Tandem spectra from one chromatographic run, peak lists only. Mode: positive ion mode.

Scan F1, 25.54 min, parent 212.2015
| m/z | rel. int. |
| ---: | ---: |
| 86.0829 | 1.00 |
| 100.1005 | 0.47 |
| 72.0711 | 0.42 |
| 141.1028 | 0.41 |
| 152.0952 | 0.32 |
| 153.1038 | 0.22 |
| 123.1360 | 0.15 |
| 154.0824 | 0.11 |
| 170.1558 | 0.11 |
| 195.1166 | 0.10 |
| 194.2177 | 0.08 |
| 169.1501 | 0.06 |
| 140.1295 | 0.06 |
| 155.1366 | 0.06 |

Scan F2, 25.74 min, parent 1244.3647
| m/z | rel. int. |
| ---: | ---: |
| 1227.2157 | 1.00 |
| 1227.9767 | 0.97 |
| 1212.9943 | 0.34 |
| 1190.0027 | 0.31 |
| 1186.4955 | 0.26 |
| 1210.3540 | 0.26 |
| 797.8520 | 0.24 |
| 1086.7739 | 0.24 |
| 1201.9926 | 0.23 |
| 1159.9619 | 0.22 |
| 540.7504 | 0.20 |
| 1165.3124 | 0.19 |
| 1163.6869 | 0.18 |
| 1184.8739 | 0.18 |

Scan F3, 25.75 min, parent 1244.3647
| m/z | rel. int. |
| ---: | ---: |
| 1226.2114 | 1.00 |
| 1227.1874 | 0.49 |
| 957.8705 | 0.11 |
| 1185.2339 | 0.11 |
| 1009.5259 | 0.10 |
| 1128.1461 | 0.09 |
| 1129.0518 | 0.09 |
| 1187.9938 | 0.07 |
| 1178.5616 | 0.07 |
| 721.7808 | 0.07 |
| 1180.9006 | 0.07 |
| 1203.6520 | 0.07 |
| 1109.7441 | 0.06 |
| 1021.0623 | 0.06 |

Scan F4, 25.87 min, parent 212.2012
| m/z | rel. int. |
| ---: | ---: |
| 86.0981 | 1.00 |
| 100.0913 | 0.54 |
| 72.0728 | 0.52 |
| 141.0760 | 0.48 |
| 194.2209 | 0.18 |
| 154.1361 | 0.13 |
| 123.1558 | 0.12 |
| 195.2240 | 0.10 |
| 155.1811 | 0.04 |
| 138.1209 | 0.03 |

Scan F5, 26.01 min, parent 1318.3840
| m/z | rel. int. |
| ---: | ---: |
| 1301.1234 | 1.00 |
| 1281.4170 | 0.92 |
| 1302.3855 | 0.87 |
| 942.0786 | 0.62 |
| 1259.4027 | 0.60 |
| 1157.3695 | 0.50 |
| 985.9736 | 0.48 |
| 1284.0215 | 0.45 |
| 867.6842 | 0.43 |
| 583.7217 | 0.40 |
| 651.1971 | 0.38 |
| 1223.6403 | 0.33 |
| 1255.7433 | 0.32 |
| 1251.3175 | 0.32 |

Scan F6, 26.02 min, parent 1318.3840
| m/z | rel. int. |
| ---: | ---: |
| 1300.2814 | 1.00 |
| 849.5583 | 0.68 |
| 1259.4210 | 0.50 |
| 1260.8708 | 0.50 |
| 1237.5554 | 0.38 |
| 1042.8800 | 0.33 |
| 1151.1907 | 0.32 |
| 1187.9886 | 0.32 |
| 1215.6379 | 0.29 |
| 1089.9679 | 0.29 |
| 999.8271 | 0.28 |
| 1152.6583 | 0.27 |
| 1174.1422 | 0.26 |
| 1281.3436 | 0.25 |

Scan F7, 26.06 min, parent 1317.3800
| m/z | rel. int. |
| ---: | ---: |
| 1299.1914 | 1.00 |
| 1300.2855 | 0.30 |
| 1258.2828 | 0.27 |
| 1232.2594 | 0.25 |
| 1279.3004 | 0.24 |
| 929.3040 | 0.23 |
| 1045.7294 | 0.23 |
| 1087.8240 | 0.22 |
| 990.9375 | 0.20 |
| 1174.6979 | 0.19 |
| 1269.9912 | 0.17 |
| 1018.9080 | 0.17 |
| 1301.9425 | 0.16 |
| 709.7899 | 0.15 |

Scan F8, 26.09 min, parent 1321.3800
| m/z | rel. int. |
| ---: | ---: |
| 1285.1902 | 1.00 |
| 1262.9003 | 0.64 |
| 1286.1273 | 0.56 |
| 1303.3209 | 0.45 |
| 932.6953 | 0.33 |
| 1159.9574 | 0.30 |
| 1314.3641 | 0.29 |
| 1078.0320 | 0.26 |
| 1233.3082 | 0.22 |
| 1291.7034 | 0.21 |
| 1263.8405 | 0.19 |
| 1094.3165 | 0.17 |
| 1235.8196 | 0.16 |
| 1178.3942 | 0.16 |

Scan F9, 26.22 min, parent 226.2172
| m/z | rel. int. |
| ---: | ---: |
| 166.1250 | 1.00 |
| 100.1062 | 0.99 |
| 86.1202 | 0.87 |
| 167.1729 | 0.63 |
| 141.1554 | 0.45 |
| 208.1690 | 0.24 |
| 150.1789 | 0.23 |
| 168.1772 | 0.18 |
| 209.2320 | 0.12 |
| 126.1646 | 0.07 |
| 184.1887 | 0.07 |
| 169.1021 | 0.07 |

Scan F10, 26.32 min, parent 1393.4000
| m/z | rel. int. |
| ---: | ---: |
| 1375.2847 | 1.00 |
| 1303.7173 | 0.76 |
| 957.6891 | 0.52 |
| 1328.9189 | 0.46 |
| 917.7633 | 0.45 |
| 1233.9537 | 0.43 |
| 1330.1406 | 0.40 |
| 1316.3116 | 0.36 |
| 1292.7451 | 0.35 |
| 815.4703 | 0.34 |
| 1058.9335 | 0.33 |
| 1265.0520 | 0.32 |
| 1262.6598 | 0.30 |
| 1375.9803 | 0.27 |

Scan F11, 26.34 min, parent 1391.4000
| m/z | rel. int. |
| ---: | ---: |
| 1356.2017 | 1.00 |
| 1325.9373 | 0.81 |
| 1271.2783 | 0.51 |
| 1334.5769 | 0.49 |
| 1326.5570 | 0.38 |
| 1373.5347 | 0.38 |
| 1328.7969 | 0.35 |
| 1370.7296 | 0.34 |
| 1206.7753 | 0.34 |
| 1333.1174 | 0.31 |
| 425.1935 | 0.29 |
| 1327.2148 | 0.27 |
| 1176.7845 | 0.22 |
| 1047.4247 | 0.19 |

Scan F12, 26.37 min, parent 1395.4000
| m/z | rel. int. |
| ---: | ---: |
| 1377.1803 | 1.00 |
| 1360.2755 | 0.86 |
| 1377.8069 | 0.83 |
| 1319.7094 | 0.59 |
| 1335.1515 | 0.53 |
| 495.4326 | 0.42 |
| 1332.4065 | 0.41 |
| 1340.7734 | 0.40 |
| 1375.9506 | 0.40 |
| 1061.8430 | 0.40 |
| 1166.1456 | 0.39 |
| 684.5349 | 0.37 |
| 1083.3458 | 0.34 |
| 1305.8402 | 0.33 |

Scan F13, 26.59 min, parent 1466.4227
| m/z | rel. int. |
| ---: | ---: |
| 1407.3395 | 1.00 |
| 1414.3521 | 0.83 |
| 1082.6617 | 0.81 |
| 1401.1346 | 0.79 |
| 1430.9999 | 0.77 |
| 1448.6881 | 0.68 |
| 1351.2891 | 0.65 |
| 1415.0363 | 0.54 |
| 642.0582 | 0.38 |
| 1410.3624 | 0.34 |
| 1449.4376 | 0.33 |
| 840.7092 | 0.28 |
| 1349.5497 | 0.25 |
| 1208.0463 | 0.22 |

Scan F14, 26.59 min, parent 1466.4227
| m/z | rel. int. |
| ---: | ---: |
| 1381.4456 | 1.00 |
| 1448.3016 | 0.81 |
| 1300.5452 | 0.34 |
| 1278.6548 | 0.34 |
| 479.4437 | 0.33 |
| 1407.6533 | 0.31 |
| 1148.1177 | 0.30 |
| 1231.5299 | 0.29 |
| 1416.3268 | 0.23 |
| 1193.4414 | 0.23 |
| 1177.7506 | 0.22 |
| 1456.8336 | 0.21 |
| 1449.1888 | 0.21 |
| 1449.9387 | 0.20 |

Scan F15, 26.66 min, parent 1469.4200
| m/z | rel. int. |
| ---: | ---: |
| 1452.3311 | 1.00 |
| 1450.4160 | 0.60 |
| 1409.1382 | 0.58 |
| 1451.4457 | 0.49 |
| 1384.2471 | 0.47 |
| 1406.0214 | 0.40 |
| 1425.8167 | 0.27 |
| 1286.8894 | 0.26 |
| 1325.0585 | 0.25 |
| 1333.0488 | 0.25 |
| 1337.2384 | 0.23 |
| 1248.8441 | 0.22 |
| 685.4545 | 0.22 |
| 1410.4248 | 0.20 |

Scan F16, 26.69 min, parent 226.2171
| m/z | rel. int. |
| ---: | ---: |
| 226.2198 | 1.00 |
| 100.0676 | 0.25 |
| 166.0702 | 0.23 |
| 167.1593 | 0.16 |
| 141.1534 | 0.13 |
| 150.1163 | 0.05 |
| 208.2035 | 0.04 |
| 123.0993 | 0.03 |
| 209.2520 | 0.03 |
| 184.2035 | 0.02 |
| 140.0341 | 0.01 |
| 165.1084 | 0.01 |
| 126.0921 | 0.01 |
| 155.0847 | 0.01 |

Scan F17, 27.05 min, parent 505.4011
| m/z | rel. int. |
| ---: | ---: |
| 496.9019 | 1.00 |
| 488.3293 | 0.81 |
| 487.4568 | 0.74 |
| 445.3465 | 0.58 |
| 497.5415 | 0.43 |
| 447.1063 | 0.40 |
| 253.1099 | 0.34 |
| 417.1862 | 0.31 |
| 283.0587 | 0.26 |
| 469.1626 | 0.16 |
| 281.2200 | 0.15 |
| 269.1501 | 0.11 |
| 448.2962 | 0.10 |
| 355.1085 | 0.10 |

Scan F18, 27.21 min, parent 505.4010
| m/z | rel. int. |
| ---: | ---: |
| 496.8396 | 1.00 |
| 487.3428 | 0.80 |
| 488.2841 | 0.65 |
| 252.9405 | 0.38 |
| 497.4962 | 0.30 |
| 447.2079 | 0.30 |
| 417.1369 | 0.28 |
| 407.2088 | 0.24 |
| 445.3513 | 0.23 |
| 469.4483 | 0.13 |
| 283.0209 | 0.12 |
| 446.1616 | 0.11 |
| 403.3326 | 0.11 |
| 361.2193 | 0.11 |

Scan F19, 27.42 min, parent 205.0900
| m/z | rel. int. |
| ---: | ---: |
| 149.1129 | 1.00 |
| 164.0291 | 0.15 |
| 177.0929 | 0.12 |
| 188.0962 | 0.08 |
| 145.1786 | 0.08 |
| 161.1010 | 0.06 |
| 131.1278 | 0.06 |
| 147.1884 | 0.06 |
| 162.1303 | 0.05 |
| 159.1378 | 0.05 |
| 144.1572 | 0.04 |
| 118.1225 | 0.03 |

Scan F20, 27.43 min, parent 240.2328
| m/z | rel. int. |
| ---: | ---: |
| 100.0795 | 1.00 |
| 181.1862 | 0.80 |
| 164.1916 | 0.28 |
| 141.1201 | 0.23 |
| 223.1853 | 0.19 |
| 154.1548 | 0.18 |
| 222.1875 | 0.15 |
| 182.1992 | 0.13 |
| 123.1485 | 0.10 |
| 194.1898 | 0.10 |
| 169.1334 | 0.06 |
| 198.1872 | 0.06 |
| 124.1542 | 0.05 |
| 137.1585 | 0.04 |

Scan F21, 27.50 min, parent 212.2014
| m/z | rel. int. |
| ---: | ---: |
| 141.1515 | 1.00 |
| 152.1627 | 0.59 |
| 194.1879 | 0.28 |
| 195.1371 | 0.17 |
| 126.1410 | 0.11 |
| 169.1123 | 0.08 |
| 170.0668 | 0.07 |
| 166.1819 | 0.05 |
| 136.1759 | 0.04 |
| 147.1812 | 0.04 |
| 124.1596 | 0.04 |
| 193.1283 | 0.03 |
| 151.1425 | 0.03 |
| 184.1431 | 0.03 |

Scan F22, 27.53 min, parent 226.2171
| m/z | rel. int. |
| ---: | ---: |
| 226.2200 | 1.00 |
| 166.1218 | 0.26 |
| 141.0947 | 0.15 |
| 168.1880 | 0.07 |
| 123.1225 | 0.05 |
| 150.1730 | 0.03 |
| 208.1404 | 0.03 |
| 169.1740 | 0.03 |
| 72.0376 | 0.02 |
| 209.2231 | 0.02 |
| 154.1123 | 0.01 |
| 126.1553 | 0.01 |
| 155.1321 | 0.01 |
| 143.1774 | 0.01 |

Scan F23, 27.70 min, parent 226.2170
| m/z | rel. int. |
| ---: | ---: |
| 166.0913 | 1.00 |
| 100.0952 | 0.95 |
| 141.1190 | 0.69 |
| 167.1810 | 0.59 |
| 168.1949 | 0.23 |
| 123.1121 | 0.20 |
| 209.1740 | 0.17 |
| 208.0881 | 0.14 |
| 184.1428 | 0.09 |
| 169.1839 | 0.08 |
| 180.1519 | 0.06 |
| 154.1730 | 0.04 |
| 155.1742 | 0.04 |
| 122.0945 | 0.03 |

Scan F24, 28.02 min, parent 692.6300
| m/z | rel. int. |
| ---: | ---: |
| 675.6948 | 1.00 |
| 370.3827 | 0.82 |
| 371.3862 | 0.56 |
| 369.3820 | 0.43 |
| 674.6940 | 0.28 |
| 657.8935 | 0.15 |
| 632.6510 | 0.08 |
| 633.7713 | 0.07 |
| 235.1900 | 0.06 |
| 676.5710 | 0.06 |
| 519.5904 | 0.05 |
| 646.7969 | 0.04 |
| 657.1483 | 0.04 |
| 522.6920 | 0.03 |

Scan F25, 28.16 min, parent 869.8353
| m/z | rel. int. |
| ---: | ---: |
| 582.5520 | 1.00 |
| 584.5679 | 0.39 |
| 109.1017 | 0.04 |
| 95.0854 | 0.04 |
| 253.2538 | 0.04 |

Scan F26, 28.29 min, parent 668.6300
| m/z | rel. int. |
| ---: | ---: |
| 370.3775 | 1.00 |
| 371.3726 | 0.76 |
| 369.4445 | 0.32 |
| 651.3835 | 0.19 |
| 659.4728 | 0.06 |
| 283.2730 | 0.04 |
| 650.6161 | 0.04 |
| 660.2103 | 0.03 |

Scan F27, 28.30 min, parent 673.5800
| m/z | rel. int. |
| ---: | ---: |
| 303.2926 | 1.00 |
| 304.2353 | 0.72 |
| 305.2297 | 0.04 |

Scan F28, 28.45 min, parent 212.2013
| m/z | rel. int. |
| ---: | ---: |
| 86.0986 | 1.00 |
| 100.1236 | 0.48 |
| 141.1320 | 0.38 |
| 152.1476 | 0.27 |
| 153.1272 | 0.24 |
| 194.1318 | 0.17 |
| 154.1757 | 0.16 |
| 123.1199 | 0.15 |
| 126.1297 | 0.07 |
| 170.1272 | 0.07 |
| 169.2177 | 0.04 |
| 85.0668 | 0.04 |
| 124.1650 | 0.04 |

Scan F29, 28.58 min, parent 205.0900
| m/z | rel. int. |
| ---: | ---: |
| 148.9913 | 1.00 |
| 187.1399 | 0.21 |
| 163.1903 | 0.15 |
| 164.0698 | 0.10 |
| 123.1492 | 0.08 |
| 177.1886 | 0.08 |
| 147.0405 | 0.08 |
| 145.0283 | 0.07 |
| 187.9557 | 0.04 |

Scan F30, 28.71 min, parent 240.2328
| m/z | rel. int. |
| ---: | ---: |
| 181.1572 | 1.00 |
| 100.1317 | 0.83 |
| 180.1115 | 0.43 |
| 164.1586 | 0.26 |
| 141.1477 | 0.25 |
| 223.2141 | 0.16 |
| 222.1870 | 0.14 |
| 182.2064 | 0.12 |
| 198.2045 | 0.10 |
| 169.1556 | 0.07 |
| 183.2336 | 0.06 |
| 155.2002 | 0.04 |
| 179.1830 | 0.04 |
| 194.1703 | 0.04 |

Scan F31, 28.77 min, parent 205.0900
| m/z | rel. int. |
| ---: | ---: |
| 149.0916 | 1.00 |
| 187.2280 | 0.37 |
| 163.9984 | 0.18 |
| 161.1834 | 0.16 |
| 148.0135 | 0.09 |
| 163.1354 | 0.08 |
| 135.1352 | 0.07 |
| 121.1557 | 0.06 |
| 133.1379 | 0.06 |
| 145.0876 | 0.05 |
| 111.1059 | 0.03 |
| 187.9661 | 0.03 |
| 104.0968 | 0.03 |

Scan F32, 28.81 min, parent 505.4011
| m/z | rel. int. |
| ---: | ---: |
| 497.0972 | 1.00 |
| 487.5786 | 0.72 |
| 488.4325 | 0.44 |
| 447.2410 | 0.42 |
| 445.2829 | 0.42 |
| 429.3860 | 0.14 |
| 448.2070 | 0.13 |
| 446.1549 | 0.12 |
| 355.1122 | 0.11 |
| 431.1855 | 0.10 |
| 423.2802 | 0.10 |
| 420.7594 | 0.09 |
| 422.4103 | 0.08 |
| 389.2419 | 0.08 |

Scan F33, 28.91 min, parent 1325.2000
| m/z | rel. int. |
| ---: | ---: |
| 1325.2102 | 1.00 |
| 673.6640 | 0.21 |
| 1295.2545 | 0.17 |
| 1097.2638 | 0.12 |
| 1315.5023 | 0.10 |
| 1312.9690 | 0.07 |
| 713.8183 | 0.07 |
| 1294.3888 | 0.06 |
| 618.7178 | 0.06 |
| 1063.3895 | 0.06 |
| 1269.2001 | 0.05 |
| 1310.0636 | 0.04 |
| 1230.9160 | 0.04 |
| 1089.1425 | 0.04 |

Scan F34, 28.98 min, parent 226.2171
| m/z | rel. int. |
| ---: | ---: |
| 100.0718 | 1.00 |
| 167.1788 | 0.79 |
| 86.0508 | 0.69 |
| 166.0953 | 0.51 |
| 168.2003 | 0.33 |
| 208.1692 | 0.22 |
| 150.1693 | 0.17 |
| 184.1602 | 0.10 |
| 126.1413 | 0.05 |
| 122.1376 | 0.04 |
| 136.0514 | 0.04 |
| 127.1471 | 0.04 |
| 180.1424 | 0.03 |

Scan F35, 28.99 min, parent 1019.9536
| m/z | rel. int. |
| ---: | ---: |
| 369.3376 | 1.00 |
| 651.5522 | 0.34 |
| 737.6793 | 0.29 |
| 1019.9614 | 0.23 |
| 731.6752 | 0.14 |
| 649.6739 | 0.13 |
| 689.6493 | 0.05 |
| 717.6220 | 0.04 |
| 663.6877 | 0.04 |
| 743.7371 | 0.03 |
| 367.3139 | 0.03 |

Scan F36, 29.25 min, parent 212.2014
| m/z | rel. int. |
| ---: | ---: |
| 100.1353 | 1.00 |
| 72.0800 | 0.91 |
| 140.9928 | 0.89 |
| 152.1657 | 0.70 |
| 170.1618 | 0.18 |
| 195.1806 | 0.17 |
| 108.0653 | 0.11 |
| 58.0461 | 0.10 |
| 124.1403 | 0.06 |
| 169.2146 | 0.06 |
| 122.1335 | 0.05 |
| 136.0189 | 0.04 |
| 142.1108 | 0.04 |

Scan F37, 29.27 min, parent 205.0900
| m/z | rel. int. |
| ---: | ---: |
| 149.1205 | 1.00 |
| 163.1438 | 0.18 |
| 145.1218 | 0.12 |
| 147.1456 | 0.12 |
| 187.1462 | 0.12 |
| 164.0468 | 0.11 |
| 177.1901 | 0.09 |
| 135.1226 | 0.07 |
| 109.0235 | 0.06 |
| 190.2101 | 0.06 |
| 188.1359 | 0.05 |
| 146.0704 | 0.03 |

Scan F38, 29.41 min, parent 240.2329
| m/z | rel. int. |
| ---: | ---: |
| 181.1709 | 1.00 |
| 100.1233 | 0.86 |
| 180.1281 | 0.55 |
| 164.1106 | 0.24 |
| 141.1187 | 0.22 |
| 223.2355 | 0.22 |
| 222.1653 | 0.18 |
| 154.1198 | 0.12 |
| 182.2048 | 0.11 |
| 183.2085 | 0.08 |
| 155.1375 | 0.08 |
| 169.2105 | 0.07 |
| 198.2027 | 0.07 |
| 179.1096 | 0.06 |

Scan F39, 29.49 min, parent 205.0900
| m/z | rel. int. |
| ---: | ---: |
| 149.1414 | 1.00 |
| 164.0297 | 0.16 |
| 187.1495 | 0.16 |
| 144.9143 | 0.11 |
| 147.0101 | 0.07 |
| 159.0999 | 0.05 |
| 123.1099 | 0.05 |
| 164.9497 | 0.04 |
| 145.9345 | 0.04 |

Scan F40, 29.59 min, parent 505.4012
| m/z | rel. int. |
| ---: | ---: |
| 497.1679 | 1.00 |
| 447.1846 | 0.50 |
| 487.2871 | 0.46 |
| 445.2128 | 0.44 |
| 488.2359 | 0.42 |
| 420.8395 | 0.28 |
| 446.2527 | 0.12 |
| 354.9983 | 0.12 |
| 417.4437 | 0.12 |
| 387.2164 | 0.12 |
| 461.1180 | 0.10 |
| 448.1851 | 0.09 |
| 391.3473 | 0.09 |
| 464.1284 | 0.08 |

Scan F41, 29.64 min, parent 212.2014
| m/z | rel. int. |
| ---: | ---: |
| 86.1192 | 1.00 |
| 100.1135 | 0.58 |
| 141.1134 | 0.53 |
| 72.0885 | 0.50 |
| 152.1082 | 0.38 |
| 123.1242 | 0.14 |
| 194.1104 | 0.13 |
| 154.1838 | 0.12 |
| 195.2228 | 0.12 |
| 170.2054 | 0.09 |
| 127.1571 | 0.09 |
| 108.0825 | 0.06 |
| 155.1531 | 0.06 |
| 126.1284 | 0.05 |

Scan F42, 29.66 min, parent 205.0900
| m/z | rel. int. |
| ---: | ---: |
| 177.2102 | 1.00 |
| 164.1317 | 0.89 |
| 144.9832 | 0.75 |
| 187.2253 | 0.41 |
| 131.0650 | 0.23 |
| 146.9964 | 0.22 |
| 165.1082 | 0.14 |
| 111.1346 | 0.09 |
| 162.1390 | 0.07 |
| 188.2256 | 0.06 |
| 83.0686 | 0.06 |
| 99.0840 | 0.05 |
| 122.9883 | 0.05 |
| 154.9337 | 0.04 |

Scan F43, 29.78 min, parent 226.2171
| m/z | rel. int. |
| ---: | ---: |
| 166.1202 | 1.00 |
| 167.1950 | 0.82 |
| 141.1041 | 0.47 |
| 168.1988 | 0.22 |
| 208.2124 | 0.18 |
| 123.0714 | 0.14 |
| 169.1816 | 0.10 |
| 209.2393 | 0.09 |
| 184.2353 | 0.08 |
| 126.1690 | 0.05 |
| 180.0354 | 0.04 |

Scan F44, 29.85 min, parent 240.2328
| m/z | rel. int. |
| ---: | ---: |
| 100.1140 | 1.00 |
| 181.1519 | 0.90 |
| 180.1002 | 0.51 |
| 164.1547 | 0.19 |
| 223.2293 | 0.17 |
| 154.1820 | 0.13 |
| 222.2393 | 0.11 |
| 182.1134 | 0.11 |
| 155.1935 | 0.10 |
| 168.1834 | 0.08 |
| 142.1234 | 0.08 |
| 183.1928 | 0.07 |
| 179.1003 | 0.05 |
| 140.1765 | 0.04 |

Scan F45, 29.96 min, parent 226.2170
| m/z | rel. int. |
| ---: | ---: |
| 166.0910 | 1.00 |
| 86.1153 | 0.74 |
| 100.1151 | 0.74 |
| 167.1577 | 0.63 |
| 141.1063 | 0.47 |
| 150.1074 | 0.19 |
| 168.1832 | 0.17 |
| 208.0930 | 0.14 |
| 209.1435 | 0.09 |
| 127.0915 | 0.05 |

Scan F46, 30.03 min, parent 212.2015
| m/z | rel. int. |
| ---: | ---: |
| 86.1102 | 1.00 |
| 141.1222 | 0.48 |
| 100.1022 | 0.42 |
| 152.0949 | 0.35 |
| 153.0967 | 0.24 |
| 194.1398 | 0.14 |
| 195.1507 | 0.12 |
| 123.1157 | 0.12 |
| 170.1136 | 0.11 |
| 108.1324 | 0.07 |
| 127.1047 | 0.07 |
| 126.1362 | 0.06 |
| 169.1216 | 0.05 |
| 58.0285 | 0.03 |

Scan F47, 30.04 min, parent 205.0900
| m/z | rel. int. |
| ---: | ---: |
| 149.0196 | 1.00 |
| 164.0537 | 0.17 |
| 187.2195 | 0.16 |
| 147.0749 | 0.13 |
| 177.2148 | 0.11 |
| 161.1145 | 0.06 |
| 135.1332 | 0.05 |
| 143.0915 | 0.05 |

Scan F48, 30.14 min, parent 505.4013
| m/z | rel. int. |
| ---: | ---: |
| 496.9196 | 1.00 |
| 487.3696 | 0.69 |
| 488.4355 | 0.48 |
| 445.0192 | 0.45 |
| 497.5270 | 0.45 |
| 447.3436 | 0.44 |
| 469.2494 | 0.19 |
| 387.2170 | 0.17 |
| 420.1812 | 0.17 |
| 431.1795 | 0.14 |
| 355.0909 | 0.14 |
| 421.0310 | 0.12 |
| 417.5027 | 0.12 |
| 277.1633 | 0.12 |

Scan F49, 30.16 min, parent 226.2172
| m/z | rel. int. |
| ---: | ---: |
| 166.1414 | 1.00 |
| 86.0904 | 0.68 |
| 167.1829 | 0.60 |
| 141.1211 | 0.47 |
| 208.1424 | 0.18 |
| 168.1709 | 0.16 |
| 209.2226 | 0.13 |
| 123.1375 | 0.11 |
| 169.2037 | 0.08 |
| 126.1625 | 0.05 |

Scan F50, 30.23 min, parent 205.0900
| m/z | rel. int. |
| ---: | ---: |
| 149.1111 | 1.00 |
| 163.8542 | 0.29 |
| 187.1544 | 0.19 |
| 177.1751 | 0.18 |
| 203.2371 | 0.09 |
| 147.0296 | 0.07 |
| 147.8475 | 0.06 |
| 144.1039 | 0.04 |
| 161.1056 | 0.04 |
| 117.1107 | 0.03 |

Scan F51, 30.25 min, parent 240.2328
| m/z | rel. int. |
| ---: | ---: |
| 240.2300 | 1.00 |
| 100.0961 | 0.20 |
| 181.1624 | 0.20 |
| 180.0918 | 0.12 |
| 223.1638 | 0.05 |
| 141.1751 | 0.04 |
| 222.2385 | 0.03 |
| 182.2273 | 0.03 |
| 123.0789 | 0.03 |
| 154.2001 | 0.02 |
| 183.2140 | 0.02 |
| 179.0204 | 0.01 |
| 198.1136 | 0.01 |
| 194.2127 | 0.01 |

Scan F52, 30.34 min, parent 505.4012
| m/z | rel. int. |
| ---: | ---: |
| 496.9666 | 1.00 |
| 487.3766 | 0.98 |
| 488.4253 | 0.50 |
| 445.1976 | 0.45 |
| 447.1659 | 0.31 |
| 417.2222 | 0.22 |
| 421.1408 | 0.18 |
| 446.1675 | 0.17 |
| 470.1621 | 0.15 |
| 420.2253 | 0.14 |
| 387.1070 | 0.14 |
| 469.3466 | 0.13 |
| 461.3525 | 0.12 |
| 355.1116 | 0.12 |

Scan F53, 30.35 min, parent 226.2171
| m/z | rel. int. |
| ---: | ---: |
| 166.1298 | 1.00 |
| 167.1820 | 0.67 |
| 168.1850 | 0.23 |
| 208.2448 | 0.16 |
| 209.2464 | 0.10 |
| 165.2109 | 0.05 |
| 185.0690 | 0.03 |

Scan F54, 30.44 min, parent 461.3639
| m/z | rel. int. |
| ---: | ---: |
| 289.1093 | 1.00 |
| 303.1561 | 0.86 |
| 141.1041 | 0.85 |
| 155.1189 | 0.69 |
| 99.0821 | 0.44 |
| 307.1470 | 0.43 |
| 321.1648 | 0.37 |
| 85.0935 | 0.36 |
| 443.2684 | 0.12 |
| 149.0819 | 0.11 |
| 403.1856 | 0.11 |
| 401.1814 | 0.10 |
| 83.1026 | 0.09 |
| 113.1196 | 0.07 |

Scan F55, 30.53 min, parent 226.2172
| m/z | rel. int. |
| ---: | ---: |
| 226.2190 | 1.00 |
| 166.1349 | 0.35 |
| 86.1170 | 0.24 |
| 100.1081 | 0.24 |
| 167.1605 | 0.20 |
| 141.1304 | 0.12 |
| 150.1142 | 0.06 |
| 208.2098 | 0.05 |
| 209.1674 | 0.03 |
| 184.1117 | 0.02 |
| 155.1440 | 0.02 |
| 169.1671 | 0.02 |
| 165.1179 | 0.01 |
| 126.1294 | 0.01 |

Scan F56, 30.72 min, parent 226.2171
| m/z | rel. int. |
| ---: | ---: |
| 166.1195 | 1.00 |
| 100.1093 | 0.80 |
| 167.1395 | 0.52 |
| 141.1231 | 0.37 |
| 150.1480 | 0.16 |
| 208.2192 | 0.14 |
| 168.1716 | 0.14 |
| 209.2687 | 0.11 |
| 184.1589 | 0.08 |
| 169.1918 | 0.07 |
| 165.1337 | 0.05 |

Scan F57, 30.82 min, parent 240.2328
| m/z | rel. int. |
| ---: | ---: |
| 181.1983 | 1.00 |
| 100.0944 | 0.93 |
| 180.1663 | 0.60 |
| 164.1374 | 0.28 |
| 223.2068 | 0.22 |
| 154.1867 | 0.15 |
| 222.2047 | 0.14 |
| 198.1415 | 0.12 |
| 182.1183 | 0.11 |
| 183.2193 | 0.10 |
| 123.1559 | 0.09 |
| 142.1839 | 0.06 |
| 194.1946 | 0.06 |
| 136.1096 | 0.05 |

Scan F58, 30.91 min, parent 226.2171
| m/z | rel. int. |
| ---: | ---: |
| 166.1239 | 1.00 |
| 100.1392 | 0.77 |
| 167.1541 | 0.53 |
| 141.1015 | 0.34 |
| 150.0908 | 0.15 |
| 168.1851 | 0.12 |
| 208.2432 | 0.12 |
| 209.1890 | 0.08 |
| 184.1396 | 0.07 |
| 169.1331 | 0.07 |
| 165.2115 | 0.05 |
| 127.1680 | 0.05 |
| 140.1599 | 0.05 |

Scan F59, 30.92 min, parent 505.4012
| m/z | rel. int. |
| ---: | ---: |
| 505.4014 | 1.00 |
| 496.8515 | 0.24 |
| 487.3366 | 0.19 |
| 497.5664 | 0.17 |
| 445.2347 | 0.13 |
| 447.2207 | 0.12 |
| 488.2679 | 0.09 |
| 420.0923 | 0.08 |
| 469.3308 | 0.06 |
| 460.9781 | 0.05 |
| 421.0369 | 0.05 |
| 428.2788 | 0.04 |
| 446.1980 | 0.04 |
| 464.1716 | 0.03 |

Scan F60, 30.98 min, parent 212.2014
| m/z | rel. int. |
| ---: | ---: |
| 212.1974 | 1.00 |
| 86.0918 | 0.53 |
| 72.0761 | 0.30 |
| 100.1209 | 0.28 |
| 141.0967 | 0.25 |
| 152.1547 | 0.20 |
| 153.1272 | 0.16 |
| 154.1168 | 0.10 |
| 194.1698 | 0.07 |
| 195.1340 | 0.06 |
| 170.1763 | 0.05 |
| 169.1994 | 0.04 |
| 127.1506 | 0.04 |
| 58.0006 | 0.02 |

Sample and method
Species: Homo sapiens
MS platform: LTQ Velos ETD
Method: LC-MS/MS lipidomics, positive mode
Material: cerebrospinal fluid
Clinical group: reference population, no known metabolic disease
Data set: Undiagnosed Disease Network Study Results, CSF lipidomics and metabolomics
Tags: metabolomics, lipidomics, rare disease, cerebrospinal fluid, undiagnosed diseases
